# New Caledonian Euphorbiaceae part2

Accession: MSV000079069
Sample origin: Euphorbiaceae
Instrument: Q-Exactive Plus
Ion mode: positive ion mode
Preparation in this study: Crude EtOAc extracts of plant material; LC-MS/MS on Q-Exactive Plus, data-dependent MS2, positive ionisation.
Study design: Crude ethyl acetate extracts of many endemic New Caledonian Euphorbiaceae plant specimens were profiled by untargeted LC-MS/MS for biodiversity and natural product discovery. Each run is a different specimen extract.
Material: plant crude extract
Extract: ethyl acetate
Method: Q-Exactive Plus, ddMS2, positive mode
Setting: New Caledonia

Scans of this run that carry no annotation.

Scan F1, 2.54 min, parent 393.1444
TOP (>50%): 333.1231. MID (5-20%): 246.1148; 273.1020; 305.1281; 334.1265; 393.1444. LOW (<5%): 114.0915; 149.0235; 245.1064; 318.0993.

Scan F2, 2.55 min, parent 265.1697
TOP (>50%): 134.0964; 265.1696. HIGH (20-50%): 108.0810; 222.1276; 236.1435; 250.1461. MID (5-20%): 117.0699; 130.0652; 132.0807; 144.0805; 158.0962; 208.1118; 233.1194; 248.1431. LOW (<5%): 107.0856; 114.0913; 119.0730; 120.0811; 135.0996; 156.0806; 170.0965; 194.0964; 196.1112; 223.1328; 234.1253; 235.1216; 237.1436; 251.1492.

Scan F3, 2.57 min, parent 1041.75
TOP (>50%): 1040.7454; 1041.7478.

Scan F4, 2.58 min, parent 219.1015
TOP (>50%): 189.0909. HIGH (20-50%): 131.0856; 159.0804; 174.0675; 201.0909; 219.1013. MID (5-20%): 129.0700; 141.0698; 157.0648; 158.0726; 169.0645; 170.0723; 175.0749; 186.0674; 190.0942; 191.0702; 191.1067. LOW (<5%): 95.0859; 134.9562; 145.1012; 159.0066; 159.1164; 161.0965; 187.0745; 188.0827; 192.9624; 201.1638; 202.0942.

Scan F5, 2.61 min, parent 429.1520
TOP (>50%): 234.0858. MID (5-20%): 114.0914; 189.0520; 219.0625; 235.0900. LOW (<5%): 201.0520.

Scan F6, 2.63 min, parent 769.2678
TOP (>50%): 203.0522; 410.1332. HIGH (20-50%): 185.0418. MID (5-20%): 95.0107; 112.0133; 113.0210; 177.0523; 201.0363; 202.0595; 381.1135; 395.1104; 411.1370; 559.1863; 769.2706. LOW (<5%): 82.0392; 83.0108; 96.0182; 126.0284; 151.0388; 191.0717; 204.0560; 545.1910; 573.1896; 574.2002; 575.1935.

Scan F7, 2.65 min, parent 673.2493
TOP (>50%): 151.0388. MID (5-20%): 169.0493; 181.0493; 219.1013. LOW (<5%): 81.0340; 85.0288; 109.0286; 114.0913; 125.0599; 137.0600; 152.0422; 189.0910.

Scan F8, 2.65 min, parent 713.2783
TOP (>50%): 205.0471. HIGH (20-50%): 293.0993; 307.1150; 425.1568. MID (5-20%): 412.1487; 713.2773. LOW (<5%): 206.0502; 218.0545; 249.0732; 305.0991; 308.1191; 323.1086; 382.1366; 394.1388; 397.1263; 411.1436; 413.1555; 426.1619; 439.1715.

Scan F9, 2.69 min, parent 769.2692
TOP (>50%): 185.0427; 203.0531; 410.1346. HIGH (20-50%): 113.0215; 201.0376; 395.1100; 411.1403; 769.2692. MID (5-20%): 83.0110; 84.0190; 95.0110; 96.0187; 112.0137; 126.0294; 157.0478; 202.0612; 365.1231; 381.1156; 559.1937. LOW (<5%): 82.0396; 137.0601; 141.0524; 151.0392; 167.0329; 177.0533; 181.0499; 191.0713; 505.1674.

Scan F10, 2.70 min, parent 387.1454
TOP (>50%): 137.0598. HIGH (20-50%): 181.0495; 191.0703. MID (5-20%): 64.0120; 114.0916; 131.0494; 151.0390; 163.0753; 167.0702; 173.0597. LOW (<5%): 138.0629; 143.0490; 175.0751; 205.0861.

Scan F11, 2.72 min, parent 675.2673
TOP (>50%): 151.0391. MID (5-20%): 137.0598; 169.0497. LOW (<5%): 85.0289; 114.0918; 125.0600; 152.0422; 163.0759; 165.0912; 181.0493.

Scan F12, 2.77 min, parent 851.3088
TOP (>50%): 443.1668. HIGH (20-50%): 205.0467. MID (5-20%): 444.1690. LOW (<5%): 457.1861.
